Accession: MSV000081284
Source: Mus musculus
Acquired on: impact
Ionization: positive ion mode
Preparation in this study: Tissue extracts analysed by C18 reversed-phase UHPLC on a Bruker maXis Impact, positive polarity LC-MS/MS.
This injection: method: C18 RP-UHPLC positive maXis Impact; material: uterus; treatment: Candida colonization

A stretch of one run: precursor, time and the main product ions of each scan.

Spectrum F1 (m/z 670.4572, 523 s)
{283.2624 : 101, 284.2668 : 23, 311.2937 : 116, 668.6196 : 60, 670.4580 : 999}

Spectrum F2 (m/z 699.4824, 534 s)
{158.9639 : 26, 184.0730 : 291, 226.9518 : 52, 311.2934 : 999, 312.2973 : 228, 696.6524 : 229, 697.6522 : 167, 699.4795 : 712}

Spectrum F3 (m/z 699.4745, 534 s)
{184.0708 : 196, 226.9505 : 56, 311.2941 : 999, 312.2968 : 214, 696.5953 : 34, 696.6522 : 230, 697.6557 : 173, 699.4775 : 690}

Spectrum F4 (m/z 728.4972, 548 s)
{184.0730 : 118, 337.2756 : 20, 339.2884 : 24, 362.2719 : 43, 526.8255 : 19, 585.5194 : 38, 627.5317 : 26, 666.4763 : 22, 667.4863 : 19, 668.4931 : 24, 725.5447 : 25, 726.5015 : 28, 728.4955 : 999}

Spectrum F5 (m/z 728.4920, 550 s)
{146.9798 : 23, 184.0714 : 53, 337.2706 : 58, 339.2830 : 18, 362.2744 : 16, 542.4900 : 28, 544.4966 : 27, 550.7887 : 17, 585.5173 : 17, 605.5543 : 15, 618.7601 : 23, 666.4754 : 16, 668.5034 : 28, 725.5007 : 28, 725.8290 : 16, 726.5008 : 22, 728.4952 : 999}

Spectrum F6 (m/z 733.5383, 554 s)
{124.9966 : 12, 184.0713 : 203, 185.0757 : 12, 713.1292 : 18, 713.4604 : 12, 729.5174 : 13, 729.9939 : 29, 730.4667 : 11, 730.7141 : 14, 730.9722 : 16, 731.4912 : 10, 733.5372 : 999}

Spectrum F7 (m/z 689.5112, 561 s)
{184.0704 : 66, 226.9510 : 49, 668.7598 : 39, 669.1093 : 47, 686.4424 : 47, 689.5082 : 999}

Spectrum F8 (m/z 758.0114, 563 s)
{146.9789 : 70, 184.0699 : 558, 226.9529 : 25, 551.4946 : 22, 571.4582 : 25, 575.4896 : 23, 695.4429 : 26, 696.4632 : 39, 732.4903 : 31, 732.8130 : 19, 754.5342 : 31, 756.2241 : 21, 756.4869 : 43, 758.0108 : 999}

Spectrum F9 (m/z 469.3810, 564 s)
{129.9844 : 103, 466.5207 : 42, 469.3800 : 999}

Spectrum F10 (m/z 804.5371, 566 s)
{86.0964 : 77, 146.9792 : 351, 164.9902 : 50, 184.0702 : 999, 207.9947 : 32, 226.9502 : 27, 313.2690 : 62, 599.4951 : 117, 600.4872 : 37, 601.4949 : 34, 621.4760 : 507, 622.4818 : 187, 623.4880 : 49, 625.5140 : 49, 745.4670 : 450, 746.4736 : 153, 747.4849 : 47, 749.4982 : 30, 750.5003 : 39, 801.4642 : 28, 801.5311 : 30, 804.5410 : 502}

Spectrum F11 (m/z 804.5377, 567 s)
{86.0964 : 105, 146.9796 : 454, 184.0698 : 999, 185.0752 : 30, 207.9951 : 26, 226.9454 : 30, 313.2710 : 70, 489.2326 : 34, 599.4950 : 114, 600.5026 : 63, 603.5261 : 35, 621.4782 : 490, 622.4810 : 267, 623.4827 : 62, 625.5143 : 39, 745.4655 : 268, 746.4699 : 207, 747.4756 : 32, 749.4960 : 40, 801.4695 : 27, 801.5375 : 24, 804.5400 : 426}

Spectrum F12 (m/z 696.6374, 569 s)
{184.0701 : 45, 226.9465 : 37, 311.2897 : 999, 312.2925 : 191, 313.2930 : 28, 337.2713 : 53, 693.1096 : 55, 693.4345 : 30, 696.6383 : 266}

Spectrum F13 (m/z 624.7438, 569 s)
{477.9808 : 37, 539.9986 : 103, 558.0039 : 34, 622.0192 : 999, 623.0222 : 173, 624.7406 : 36}

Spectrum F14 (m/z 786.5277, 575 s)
{86.0950 : 21, 184.0691 : 999, 185.0712 : 91, 186.0726 : 23, 534.8417 : 23, 603.5241 : 35, 649.4951 : 43, 747.4750 : 25, 783.5481 : 44, 784.5583 : 36, 786.5280 : 601}

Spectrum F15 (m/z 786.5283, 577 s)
{120.9640 : 21, 124.9969 : 21, 164.0042 : 52, 184.0694 : 999, 185.0741 : 83, 330.8745 : 20, 540.7797 : 22, 603.5244 : 35, 605.5400 : 23, 649.5048 : 54, 747.4824 : 32, 766.4962 : 26, 783.5611 : 53, 786.5280 : 498}

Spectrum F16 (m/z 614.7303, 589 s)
{390.8523 : 73, 611.9113 : 161, 614.7326 : 999}

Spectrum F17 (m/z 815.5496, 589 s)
{124.9966 : 23, 158.9610 : 31, 164.0013 : 30, 184.0683 : 334, 185.0744 : 38, 207.9918 : 97, 508.2707 : 23, 675.5096 : 24, 790.5173 : 22, 812.5076 : 132, 813.4993 : 107, 815.5444 : 999}

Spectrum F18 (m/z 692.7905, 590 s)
{158.9545 : 62, 184.0711 : 67, 216.9205 : 74, 226.9459 : 281, 311.2878 : 999, 312.2918 : 122, 352.8904 : 52, 692.7817 : 525}

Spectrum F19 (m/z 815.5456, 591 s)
{184.0678 : 394, 207.9934 : 93, 629.5493 : 32, 812.4969 : 180, 813.5036 : 101, 815.5455 : 999}

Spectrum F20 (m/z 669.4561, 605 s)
{90.9747 : 209, 129.9851 : 54, 158.9608 : 138, 226.9454 : 496, 265.9613 : 59, 283.2557 : 201, 311.2903 : 295, 352.8276 : 131, 362.9142 : 73, 666.6448 : 63, 669.4572 : 999}

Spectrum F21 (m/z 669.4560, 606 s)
{90.9742 : 118, 129.9848 : 52, 158.9606 : 310, 226.9462 : 450, 265.9548 : 108, 283.2560 : 150, 311.2893 : 222, 352.8323 : 68, 667.9244 : 74, 669.4556 : 999}

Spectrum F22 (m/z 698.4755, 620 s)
{90.9739 : 64, 158.9605 : 161, 226.9470 : 676, 294.9326 : 37, 311.2891 : 999, 312.2916 : 158, 362.9193 : 91, 430.9010 : 39, 696.5670 : 33, 696.6368 : 272, 696.7808 : 27, 698.4772 : 548}

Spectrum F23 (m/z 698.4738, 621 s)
{90.9743 : 31, 158.9622 : 171, 226.9460 : 559, 294.9326 : 28, 311.2884 : 999, 312.2917 : 200, 362.9138 : 88, 430.9049 : 34, 696.6339 : 278, 696.7810 : 31, 698.4771 : 429}

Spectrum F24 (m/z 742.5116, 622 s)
{129.9839 : 52, 158.9618 : 102, 197.9717 : 50, 226.9454 : 246, 255.2265 : 265, 256.2327 : 47, 265.9572 : 194, 283.2565 : 999, 284.2610 : 170, 311.2863 : 282, 312.2851 : 136, 340.3168 : 276, 341.3216 : 117, 368.3456 : 130, 369.3453 : 41, 380.3177 : 45, 603.5217 : 124, 618.5338 : 76, 619.5410 : 46, 687.7835 : 66, 740.8172 : 41, 742.5153 : 631}

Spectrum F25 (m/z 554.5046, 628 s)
{81.0698 : 25, 90.9759 : 57, 129.9862 : 50, 158.9596 : 126, 197.9688 : 22, 216.9155 : 86, 226.9451 : 86, 240.9133 : 25, 252.2632 : 276, 253.2656 : 59, 264.2641 : 999, 265.2687 : 170, 266.2758 : 29, 272.2502 : 23, 282.2750 : 150, 283.2745 : 28, 518.4849 : 32, 551.3503 : 25, 551.6246 : 199, 552.6294 : 37}

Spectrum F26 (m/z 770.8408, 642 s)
{90.9737 : 52, 158.9604 : 193, 164.0052 : 28, 197.9724 : 22, 226.9470 : 999, 227.9503 : 39, 265.9554 : 66, 294.9350 : 102, 362.9203 : 316, 430.9073 : 156, 498.8953 : 26, 731.5040 : 22, 770.8432 : 55}

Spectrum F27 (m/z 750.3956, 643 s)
{709.3712 : 999, 710.3731 : 495, 711.3710 : 469, 712.3701 : 176, 713.3717 : 34}

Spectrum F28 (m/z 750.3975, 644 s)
{709.3701 : 999, 710.3732 : 519, 711.3698 : 541, 712.3724 : 173, 713.3760 : 41}

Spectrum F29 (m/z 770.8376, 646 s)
{90.9759 : 53, 158.9612 : 117, 226.9476 : 999, 227.9541 : 57, 265.9585 : 35, 294.9295 : 56, 362.9212 : 150, 430.9062 : 118, 498.9001 : 25, 770.8486 : 36}

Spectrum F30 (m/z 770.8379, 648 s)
{90.9759 : 48, 158.9614 : 118, 226.9470 : 999, 227.9489 : 37, 265.9579 : 61, 283.2599 : 478, 284.2633 : 87, 294.9346 : 68, 311.2903 : 373, 312.2928 : 63, 313.2969 : 31, 340.3154 : 169, 341.3199 : 44, 362.9203 : 190, 368.3461 : 158, 369.3513 : 43, 380.3093 : 51, 408.3390 : 50, 430.9097 : 90, 565.4437 : 30, 646.5646 : 48, 647.5654 : 28}

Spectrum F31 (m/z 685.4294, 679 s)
{90.9748 : 10, 158.9618 : 45, 226.9472 : 42, 243.9385 : 23, 265.9589 : 12, 283.2644 : 15, 297.2780 : 24, 311.2914 : 67, 312.2930 : 21, 398.3613 : 18, 667.4485 : 17, 682.1255 : 17, 682.4557 : 18, 682.6259 : 24, 683.1333 : 12, 683.4638 : 8, 683.6288 : 33, 685.4302 : 999}

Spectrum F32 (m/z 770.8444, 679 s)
{90.9755 : 87, 158.9621 : 226, 226.9485 : 999, 227.9536 : 37, 265.9614 : 75, 294.9361 : 70, 362.9224 : 237, 430.9124 : 108, 498.8915 : 29}

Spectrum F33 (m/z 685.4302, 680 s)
{158.9638 : 6, 226.9476 : 19, 283.2625 : 6, 297.2780 : 7, 311.2908 : 29, 312.2977 : 7, 398.3612 : 6, 667.4503 : 6, 682.4560 : 14, 682.6273 : 11, 682.7883 : 6, 683.4476 : 5, 683.6268 : 10, 685.4289 : 999}

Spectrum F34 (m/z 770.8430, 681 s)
{90.9768 : 44, 158.9616 : 204, 226.9491 : 999, 227.9538 : 42, 265.9602 : 46, 294.9334 : 79, 362.9238 : 263, 430.9102 : 95, 498.8945 : 36, 567.4717 : 22}

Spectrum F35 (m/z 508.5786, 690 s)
{129.9864 : 144, 508.5778 : 999}

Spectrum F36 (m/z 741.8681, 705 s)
{90.9776 : 62, 129.9863 : 241, 158.9619 : 263, 197.9767 : 95, 200.9553 : 68, 226.9502 : 876, 227.9507 : 49, 228.9546 : 46, 265.9600 : 999, 266.9625 : 66, 333.9461 : 54, 362.9266 : 99, 401.9364 : 159, 430.9126 : 56, 469.9237 : 53}

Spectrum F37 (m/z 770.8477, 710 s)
{90.9752 : 27, 129.9861 : 24, 158.9631 : 188, 226.9498 : 999, 227.9548 : 42, 265.9612 : 43, 294.9375 : 72, 362.9250 : 204, 430.9115 : 163, 498.9012 : 33}

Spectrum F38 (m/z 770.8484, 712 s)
{90.9764 : 64, 129.9860 : 24, 158.9630 : 174, 226.9501 : 999, 227.9530 : 52, 294.9374 : 85, 362.9253 : 215, 363.9268 : 20, 430.9117 : 114, 498.9008 : 27}

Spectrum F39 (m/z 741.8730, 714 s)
{90.9760 : 58, 129.9870 : 162, 158.9644 : 298, 197.9707 : 62, 226.9497 : 811, 227.9554 : 45, 265.9601 : 999, 266.9643 : 42, 294.9357 : 60, 333.9519 : 40, 362.9257 : 140, 401.9362 : 99, 430.9220 : 41, 469.9271 : 73, 692.8155 : 42}

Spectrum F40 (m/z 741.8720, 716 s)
{90.9763 : 108, 129.9868 : 205, 158.9641 : 369, 197.9768 : 215, 198.9568 : 50, 200.9551 : 54, 226.9506 : 934, 265.9607 : 999, 333.9461 : 57, 336.9279 : 46, 362.9185 : 87, 401.9359 : 142, 430.9127 : 66, 469.9222 : 61}
